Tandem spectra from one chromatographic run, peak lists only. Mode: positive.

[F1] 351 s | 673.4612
mz: [81.025,87.038,88.042,99.073,101.092,108.081,115.069,117.086,137.102,145.081,157.119,166.122,171.098,175.129,186.118,200.119,203.124,206.136,215.140,229.141,233.174,258.162,261.167,273.187,287.184,291.212,301.012,316.207,319.211,349.257,359.204,399.229,417.246,475.282,671.495,673.468]
ab: [28,88,12,23,12,33,31,66,27,17,23,13,17,45,12,100,23,19,17,40,48,12,19,12,28,11,10,14,14,10,17,13,20,11,24,11]

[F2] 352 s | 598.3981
mz: [89.055,113.055,133.083,135.114,155.092,166.087,171.096,177.108,184.131,188.099,221.140,265.160,291.215,293.211,371.222,403.357,421.336,423.366,461.271,515.393,516.394,527.217,544.975,545.443,565.399,576.725,579.483,587.401,587.904,595.372,595.409,595.462,595.917,596.424,598.398]
ab: [2,1,4,1,1,1,1,3,1,2,2,1,1,1,1,1,2,2,1,3,1,1,1,1,1,1,1,1,3,1,1,2,3,6,100]

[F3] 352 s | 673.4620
mz: [81.026,87.038,101.090,108.080,115.068,117.086,137.103,157.119,166.122,175.131,186.122,200.119,203.123,204.154,206.137,215.144,229.139,233.174,258.161,261.164,273.185,287.185,291.213,302.204,316.202,319.212,337.104,365.131,387.237,417.246,473.266,475.292,533.329,591.363,670.495,671.510]
ab: [21,94,14,11,32,35,18,32,11,33,17,100,23,9,23,12,52,19,26,12,12,17,10,10,16,13,12,23,10,22,14,14,9,12,12,31]

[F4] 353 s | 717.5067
mz: [81.024,99.075,101.090,115.073,117.086,157.099,157.118,175.130,185.113,186.119,206.135,215.142,233.173,235.159,244.164,273.183,291.215,302.206,302.708,331.217,331.729,360.249,371.238,389.253,390.257,429.273,447.293,448.305,505.336,561.366,563.377,564.377,621.432,679.461,715.474,715.536]
ab: [22,30,13,19,100,39,20,72,12,91,10,98,40,18,84,64,25,44,16,22,14,11,13,26,12,10,55,17,30,12,38,11,14,24,10,26]

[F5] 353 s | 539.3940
mz: [117.089,133.071,144.114,145.115,149.115,155.069,168.977,177.108,188.097,199.120,221.130,233.188,243.155,244.186,257.151,258.164,277.134,283.289,291.197,300.310,306.092,309.279,366.316,393.327,394.348,405.360,407.386,451.285,461.286,498.383,520.470,524.049,525.376,537.404,537.535,539.391]
ab: [1,1,1,1,1,1,1,1,1,1,1,1,1,1,1,1,1,1,1,1,1,1,1,2,1,1,1,1,1,1,1,1,1,2,1,100]

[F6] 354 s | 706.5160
mz: [87.038,99.075,101.089,108.080,115.070,117.086,137.102,157.118,159.135,166.125,175.130,176.135,195.146,204.152,215.164,224.167,233.173,234.177,251.187,262.195,291.215,292.221,309.226,320.237,337.107,349.256,365.137,367.270,407.295,425.307,483.355,541.392,702.452,702.955,703.455,703.961]
ab: [15,20,19,63,28,75,53,21,8,40,100,9,14,53,7,10,71,9,5,29,36,6,7,8,5,11,12,11,6,10,11,5,12,47,37,8]

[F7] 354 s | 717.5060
mz: [81.025,99.075,101.090,115.070,117.086,157.102,157.117,175.129,185.112,186.121,215.142,233.174,244.164,273.186,291.216,302.208,302.707,313.199,331.226,331.727,360.249,371.238,389.251,445.275,447.293,487.324,503.322,505.333,506.339,563.378,564.384,619.405,621.418,622.421,677.450,679.460]
ab: [26,28,24,33,90,36,28,85,16,98,100,44,86,51,11,55,23,20,35,14,14,11,54,15,84,13,15,46,15,40,19,14,50,13,13,41]

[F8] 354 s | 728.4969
mz: [99.074,117.085,157.104,157.117,175.130,186.121,204.154,206.134,215.148,233.166,244.166,273.184,302.202,337.103,338.106,389.255,415.357,447.287,505.333,563.382,724.467,724.968,725.467,725.971,726.025,726.467,726.526,728.497]
ab: [1,3,1,1,3,2,1,1,2,1,1,2,1,9,2,1,1,2,1,1,7,24,12,4,4,2,3,100]

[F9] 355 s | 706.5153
mz: [87.038,99.075,101.091,108.081,115.070,117.086,118.089,137.102,146.107,157.118,159.134,166.124,173.116,175.130,176.134,195.146,204.151,224.170,233.173,234.178,262.194,291.215,291.718,309.225,320.239,349.257,365.134,367.268,407.298,425.310,483.352,541.395,702.454,702.956,703.455,703.954]
ab: [11,22,15,48,26,64,6,54,5,17,8,35,6,100,6,14,60,6,81,8,38,32,7,8,7,12,7,10,5,10,10,6,6,29,19,7]

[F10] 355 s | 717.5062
mz: [81.024,99.075,101.091,115.071,117.086,157.101,157.115,175.129,185.113,186.121,206.137,214.137,215.143,233.172,244.164,273.185,291.215,302.204,302.711,313.196,331.223,331.731,387.234,389.250,390.256,445.278,447.293,448.300,503.320,505.336,561.363,563.379,564.379,621.419,622.421,679.458]
ab: [26,17,20,30,78,40,26,48,24,100,16,18,80,40,65,58,11,37,12,12,26,12,12,47,12,17,50,13,14,44,12,29,15,35,15,31]

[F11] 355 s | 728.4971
mz: [99.077,101.091,108.079,115.071,117.087,157.117,175.129,186.122,215.143,233.171,244.166,255.266,273.185,302.208,302.710,337.103,349.256,389.250,389.363,447.292,448.298,505.332,563.370,621.418,679.463,717.509,724.473,724.965,725.465,725.981,726.024,726.419,726.518,726.967,728.497]
ab: [1,1,1,1,2,1,2,2,2,1,2,1,1,1,1,1,1,1,3,1,1,1,1,1,1,2,3,12,7,2,3,1,4,1,100]

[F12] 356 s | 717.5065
mz: [81.024,99.075,101.090,115.070,117.086,157.099,157.118,175.130,185.114,186.121,206.138,214.134,215.142,233.173,243.155,244.163,273.186,302.206,302.710,313.197,331.216,360.247,387.237,389.251,445.278,447.292,448.294,503.319,505.333,506.341,561.360,563.377,619.402,621.419,622.419,679.461]
ab: [24,25,19,27,70,40,24,58,28,100,15,14,96,24,16,67,48,44,11,13,25,11,19,43,17,41,16,16,38,15,11,35,13,34,14,26]

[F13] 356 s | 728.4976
mz: [99.074,108.083,117.086,137.103,157.118,166.125,175.129,186.121,206.139,215.148,233.174,243.157,255.264,291.216,313.307,389.248,389.358,415.358,447.288,448.290,505.299,505.338,561.358,563.374,679.455,680.466,717.511,724.470,724.969,725.467,725.973,726.015,726.413,726.510,726.979,728.497]
ab: [1,1,1,1,1,2,1,1,1,1,1,1,1,1,1,1,3,1,1,1,1,1,1,1,1,1,1,2,8,5,2,4,1,3,1,100]

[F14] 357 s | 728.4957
mz: [81.023,108.079,115.070,117.087,157.100,157.119,166.127,175.132,186.122,196.135,204.150,215.143,233.170,244.166,289.198,291.210,301.196,302.206,302.710,331.220,389.252,447.291,448.305,505.339,563.377,621.424,647.467,724.469,724.965,725.471,725.530,726.018,726.421,726.480,726.515,728.497]
ab: [1,1,1,2,1,2,1,1,2,1,1,2,2,1,1,1,1,2,1,1,2,1,1,1,1,1,1,2,6,5,2,4,1,3,2,100]

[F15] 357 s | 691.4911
mz: [87.038,88.044,89.052,99.073,101.088,108.079,115.070,117.086,137.102,157.118,159.133,166.122,173.114,175.129,186.119,195.145,203.130,204.153,233.173,234.175,251.185,261.169,262.193,273.203,280.214,291.217,320.235,349.256,367.269,417.235,483.357,628.893,657.477,687.492,688.507,689.462]
ab: [86,9,7,38,26,39,18,100,34,16,10,47,10,85,7,22,8,32,45,8,16,7,13,7,7,21,8,7,8,7,9,11,9,7,17,20]

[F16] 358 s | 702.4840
mz: [87.038,99.074,101.090,108.080,115.071,117.086,133.080,137.103,157.118,159.135,166.123,175.131,195.146,200.120,203.124,204.150,215.161,229.141,231.158,233.173,258.162,259.166,262.195,291.216,309.224,319.216,320.236,349.262,365.122,367.266,407.293,417.241,425.315,591.380,699.484,700.482]
ab: [44,31,36,68,41,90,13,80,45,12,38,100,18,33,18,58,8,21,12,74,11,8,31,36,10,8,11,11,8,13,9,9,12,7,8,8]

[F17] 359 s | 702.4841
mz: [81.025,87.038,99.074,101.091,108.081,115.070,117.086,137.103,157.118,166.126,175.130,195.149,200.119,203.125,204.152,206.139,215.162,224.167,229.141,233.172,235.159,244.164,258.161,261.168,262.193,287.182,287.686,291.219,316.203,341.191,349.257,359.203,365.137,367.272,417.246,475.288]
ab: [14,68,33,27,56,40,93,50,22,26,90,14,100,41,32,12,11,13,46,100,12,13,48,19,49,17,17,25,18,14,15,14,13,15,29,17]

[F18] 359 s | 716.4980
mz: [81.024,99.075,101.093,115.070,117.087,156.092,157.101,175.130,185.112,186.122,206.136,214.134,215.143,233.173,243.155,244.165,273.183,301.199,302.207,313.196,387.237,389.252,445.281,447.297,503.318,505.331,561.358,563.377,564.386,621.415,679.463,712.965,713.473,713.976,714.476,714.982]
ab: [14,13,9,19,20,9,14,23,21,25,5,15,27,16,9,18,18,5,11,5,7,15,7,16,5,14,7,14,6,10,8,6,100,81,50,18]

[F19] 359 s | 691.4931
mz: [87.038,99.075,101.091,108.081,115.070,117.085,118.088,133.083,137.103,157.119,159.137,166.126,173.116,175.130,195.146,203.125,204.153,215.142,218.151,221.132,224.170,231.159,233.172,234.179,262.196,290.200,291.213,291.716,320.235,349.256,425.305,484.353,541.396,688.469,689.465,689.522]
ab: [83,30,19,36,34,100,13,9,61,35,15,23,18,99,20,18,31,7,7,8,8,12,66,8,16,7,27,14,8,12,24,7,8,7,13,20]

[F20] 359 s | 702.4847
mz: [81.025,87.038,99.076,101.090,108.081,115.071,117.086,118.088,137.103,157.118,159.137,166.123,175.131,186.123,195.146,200.118,203.123,206.136,215.139,229.141,233.173,234.175,258.162,261.170,262.196,273.186,287.185,291.216,341.191,345.225,365.137,399.230,425.314,473.264,475.287,699.505]
ab: [24,100,16,13,44,33,43,15,40,16,12,14,53,15,19,79,19,11,16,52,38,10,51,16,16,14,29,14,10,10,12,11,11,13,13,15]

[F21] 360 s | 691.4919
mz: [87.037,99.074,101.091,108.080,115.070,117.086,118.096,137.101,157.120,159.130,166.125,173.116,175.130,176.134,195.146,203.124,204.152,215.164,224.163,231.156,233.172,262.191,289.196,291.216,349.257,367.267,425.313,483.357,541.403,687.951,688.455,688.509,689.517,691.487]
ab: [30,12,12,22,20,40,4,17,9,5,14,6,52,5,5,5,10,3,4,7,20,5,4,9,7,4,3,4,3,3,11,9,100,10]

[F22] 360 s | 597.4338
mz: [451.373,515.392,516.395,517.406,597.434]
ab: [1,28,7,1,100]

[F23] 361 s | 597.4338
mz: [451.374,515.390,516.395,517.388,597.433]
ab: [2,32,8,1,100]

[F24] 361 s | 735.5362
mz: [87.038,99.074,101.091,108.080,115.070,117.086,137.101,146.108,157.119,166.126,173.114,175.130,176.134,195.146,204.151,224.168,233.173,234.177,253.185,262.195,291.216,291.717,292.219,320.234,337.105,349.259,367.268,425.310,426.311,483.347,541.402,599.437,731.982,732.476,733.544,735.543]
ab: [9,16,12,34,20,45,29,4,15,26,5,47,7,9,26,9,70,4,4,24,21,8,5,8,9,7,8,9,4,7,4,4,10,5,100,11]

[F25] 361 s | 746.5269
mz: [81.025,99.075,101.092,115.069,117.086,157.101,175.131,185.114,186.122,206.137,214.136,215.144,233.173,244.163,273.187,291.216,302.209,302.705,313.198,331.229,331.732,389.250,447.295,448.297,503.320,505.336,561.357,563.373,564.374,621.415,622.421,679.458,680.465,737.502,738.503,744.840]
ab: [42,35,34,40,81,43,86,13,100,18,24,96,65,71,47,16,40,20,18,30,17,61,49,16,14,49,16,46,14,37,19,37,16,24,15,31]

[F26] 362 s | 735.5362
mz: [87.036,99.075,101.090,108.080,115.070,117.086,118.090,137.102,157.118,159.133,166.124,173.114,175.130,176.135,195.148,204.152,224.169,231.158,233.173,234.176,262.195,291.215,291.715,292.215,309.226,320.237,320.740,349.257,367.266,407.299,425.312,465.343,483.350,541.394,657.483,733.545]
ab: [11,21,22,43,26,75,10,48,23,8,44,6,100,8,25,53,10,6,96,11,53,37,7,5,8,9,9,19,11,5,10,5,12,7,7,42]

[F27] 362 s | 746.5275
mz: [81.025,99.074,101.090,115.070,117.086,157.101,157.119,159.134,175.129,185.111,186.122,215.142,233.173,244.164,273.186,291.213,302.206,302.712,331.215,331.729,360.249,387.235,389.251,429.281,447.291,503.319,505.333,545.368,563.373,621.420,622.424,679.456,680.469,737.500,744.842,746.535]
ab: [19,44,22,27,69,35,30,14,50,21,88,100,66,78,72,16,46,18,31,17,17,15,33,14,58,16,41,14,37,38,17,32,17,31,15,16]

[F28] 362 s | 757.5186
mz: [99.074,108.082,115.073,117.087,157.101,157.111,175.128,206.132,215.144,233.178,273.189,291.165,302.205,302.707,331.217,360.252,389.261,411.358,445.230,447.287,487.318,505.338,563.377,603.407,621.414,746.528,753.529,753.985,754.047,754.550,755.038,755.459,755.556,755.622,757.519]
ab: [1,1,1,2,1,1,1,1,1,2,1,1,1,1,1,1,1,1,1,1,1,1,1,1,1,1,1,1,1,1,4,1,5,1,100]

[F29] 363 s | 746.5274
mz: [81.024,99.075,101.090,115.070,117.086,157.100,157.118,175.130,185.115,186.121,206.138,214.136,215.142,233.173,243.156,244.164,273.186,291.214,302.207,302.708,313.199,331.225,331.730,360.247,389.252,445.278,447.294,448.297,505.334,506.340,561.358,563.377,621.416,622.422,679.459,737.505]
ab: [25,28,28,40,75,34,24,56,33,100,16,20,93,35,17,89,69,19,60,23,12,33,12,24,32,13,47,12,37,12,11,36,28,16,28,28]

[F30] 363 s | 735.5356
mz: [87.037,99.075,101.091,108.081,115.070,117.086,118.089,137.103,157.119,158.122,159.136,166.124,173.114,175.129,176.132,195.146,204.151,231.157,233.173,234.175,251.182,262.194,291.215,291.719,292.217,309.226,320.238,320.739,349.259,367.267,368.270,425.310,483.356,541.389,599.427,733.544]
ab: [18,28,19,53,31,78,8,54,25,5,6,37,7,100,11,18,59,8,91,6,6,41,41,7,6,14,8,9,10,14,6,12,8,8,5,5]

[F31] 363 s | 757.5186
mz: [87.037,99.075,115.069,117.086,157.117,175.130,186.122,215.140,233.177,244.166,262.193,273.185,302.204,389.258,445.238,447.296,457.312,505.334,506.332,563.372,621.432,622.436,738.500,753.551,753.988,754.488,754.542,755.043,755.560,757.518]
ab: [1,1,1,2,1,2,1,1,2,1,1,1,1,1,1,1,1,1,1,1,1,1,1,1,1,1,1,3,3,100]

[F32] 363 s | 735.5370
mz: [87.038,99.075,101.090,108.080,115.071,117.086,118.090,137.102,157.118,159.133,166.124,173.114,175.130,176.133,195.146,204.152,215.163,224.167,231.156,233.173,234.177,251.184,262.195,291.216,291.716,309.227,320.237,320.738,349.258,367.269,407.300,425.311,426.315,483.355,541.394,599.439]
ab: [13,22,19,43,30,70,5,48,22,8,45,7,91,8,23,63,6,9,9,100,10,6,46,38,11,7,10,4,16,13,6,11,4,9,8,4]

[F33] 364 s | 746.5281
mz: [99.075,101.091,115.071,117.086,157.100,157.118,175.129,185.114,186.121,214.135,215.143,233.172,243.157,244.164,273.186,302.208,302.708,331.226,360.247,387.234,389.253,445.275,447.293,448.295,503.318,505.334,506.337,563.378,564.384,619.401,621.417,622.423,677.441,679.459,680.460,737.500]
ab: [48,24,23,81,41,32,72,34,100,23,86,50,21,80,74,61,22,32,23,17,54,29,65,18,24,69,18,48,18,18,42,21,19,39,20,28]

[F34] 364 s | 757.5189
mz: [87.038,99.073,101.092,117.084,175.131,186.119,215.146,233.175,273.182,302.202,447.289,505.328,563.375,621.417,679.455,737.494,747.024,753.992,754.497,754.537,755.039,755.547,755.998,757.517]
ab: [1,1,1,1,1,1,1,1,1,1,1,1,1,1,1,1,1,1,1,1,4,4,1,100]

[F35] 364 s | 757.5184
mz: [115.071,117.086,157.102,157.114,175.130,185.113,186.120,215.142,233.170,244.162,273.185,302.206,337.103,389.250,445.236,447.292,505.334,563.370,621.420,746.522,754.019,754.533,755.040,755.543,757.518]
ab: [1,1,1,1,1,1,1,1,1,1,1,1,1,1,1,1,1,1,1,1,1,1,5,5,100]

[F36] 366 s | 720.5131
mz: [87.038,88.039,97.059,99.075,100.077,101.089,108.081,115.070,117.086,137.101,157.118,158.125,159.137,166.125,173.110,175.131,195.146,203.123,204.151,215.158,233.173,262.194,289.203,291.215,291.716,292.222,349.252,407.299,425.313,483.355,484.365,541.392,581.452,717.541,717.984,718.488]
ab: [67,6,8,24,6,15,43,40,100,24,14,6,9,30,6,93,20,10,34,7,61,18,5,24,6,6,5,11,9,14,6,6,8,12,6,6]

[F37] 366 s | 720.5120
mz: [81.064,87.037,99.074,101.091,108.081,115.071,117.086,118.089,133.083,137.104,138.106,146.110,157.118,158.122,159.137,166.126,173.116,175.130,176.135,195.146,203.125,204.153,224.169,231.159,233.173,234.176,261.171,262.195,291.213,292.216,349.259,367.264,405.286,483.358,484.358,541.395]
ab: [5,74,21,19,37,27,89,8,9,55,5,5,27,7,7,34,6,100,9,16,18,21,8,8,60,11,6,10,28,5,9,7,5,5,6,7]

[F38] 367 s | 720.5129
mz: [87.038,99.075,101.091,108.081,115.071,117.086,118.090,133.081,137.102,145.083,157.118,159.136,166.125,175.130,176.133,195.146,203.127,204.152,215.163,218.152,224.167,231.156,233.172,234.177,253.184,261.171,262.193,291.214,291.715,309.227,349.261,425.308,465.338,483.350,599.447,717.502]
ab: [60,21,22,58,30,83,6,8,46,7,27,10,31,100,9,21,9,27,6,6,6,7,53,12,6,6,20,32,8,9,15,7,7,6,6,7]

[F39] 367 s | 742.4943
mz: [81.025,99.075,101.091,115.071,117.087,157.100,157.119,175.129,185.114,186.121,206.134,214.137,215.142,233.172,243.157,244.163,273.187,302.207,331.226,387.237,389.250,429.371,445.273,447.296,505.332,506.331,563.378,621.421,677.446,679.462,737.495,739.562,740.017,740.507,740.572,742.495]
ab: [7,7,8,10,21,9,7,15,7,26,4,6,14,12,6,19,14,6,7,5,10,10,7,10,8,5,18,11,5,8,9,7,7,7,7,100]

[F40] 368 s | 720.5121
mz: [87.038,99.074,101.091,108.081,115.070,117.086,118.090,133.083,137.103,157.118,159.135,166.124,173.115,175.130,176.132,195.147,203.127,204.151,215.165,231.160,233.173,234.179,262.195,291.214,309.220,320.236,349.257,367.273,407.302,425.309,465.347,483.359,541.391,581.415,599.435,717.498]
ab: [59,19,18,36,26,100,10,6,31,15,14,28,7,81,14,12,7,21,5,8,79,5,14,15,6,10,9,6,6,9,6,13,7,5,8,10]

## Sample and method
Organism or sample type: Homo sapiens
MS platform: maXis
This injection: material: skin; clinical group: healthy
Dataset: DrugMetabolism
Keywords: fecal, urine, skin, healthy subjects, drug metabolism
